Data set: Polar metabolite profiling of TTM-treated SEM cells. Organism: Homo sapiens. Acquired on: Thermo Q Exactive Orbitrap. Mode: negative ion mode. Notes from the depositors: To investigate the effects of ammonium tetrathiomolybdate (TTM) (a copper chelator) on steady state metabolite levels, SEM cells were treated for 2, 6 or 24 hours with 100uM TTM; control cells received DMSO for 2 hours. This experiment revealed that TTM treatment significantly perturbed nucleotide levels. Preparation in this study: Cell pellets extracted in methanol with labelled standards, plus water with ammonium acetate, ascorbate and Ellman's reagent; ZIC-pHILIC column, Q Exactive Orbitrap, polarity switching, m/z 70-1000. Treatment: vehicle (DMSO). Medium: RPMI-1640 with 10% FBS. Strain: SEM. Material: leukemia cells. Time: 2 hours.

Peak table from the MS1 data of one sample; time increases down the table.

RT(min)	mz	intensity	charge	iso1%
9.15	483.115	3.1e5	-	-
9.15	341.109	3.1e5	-	-
9.15	368.072	3.1e5	-	-
9.15	163.073	2.8e5	-	-
9.15	311.040	2.3e5	-	-
9.17	184.025	2.3e6	-	-
9.17	295.885	2.2e6	-	-
9.17	152.035	1.2e6	-	-
9.17	178.035	4.7e5	-	-
9.17	165.906	3.2e5	-	-
9.17	377.053	3.0e5	-	-
9.19	297.882	1.8e6	-	-
9.19	113.035	1.3e6	-	-
9.19	123.902	6.6e5	-	-
9.19	96.977	4.8e5	-	-
9.19	166.051	4.5e5	-	-
9.19	140.035	4.2e5	-	-
9.19	475.002	4.0e5	-	-
9.19	293.033	3.6e5	-	-
9.19	238.035	3.4e5	-	-
9.19	159.066	3.1e5	-	-
9.19	119.035	2.8e5	-	-
9.19	278.088	2.6e5	-	-
9.19	374.090	2.5e5	-	-
9.19	182.964	2.0e5	-	-
9.21	261.072	3.0e6	-	-
9.21	497.094	1.1e6	-	-
9.21	109.040	9.0e5	-	-
9.21	114.019	8.3e5	-	-
9.21	186.004	6.2e5	-	-
9.21	136.040	5.7e5	-	-
9.21	171.066	3.8e5	-	-
9.21	82.030	3.4e5	-	-
9.21	188.028	3.3e5	-	-
9.21	169.087	2.8e5	-	-
9.21	125.900	2.5e5	-	-
9.21	275.021	2.4e5	-	-
9.21	125.035	2.4e5	-	-
9.21	235.170	2.3e5	-	-
9.22	360.093	2.9e5	-	-
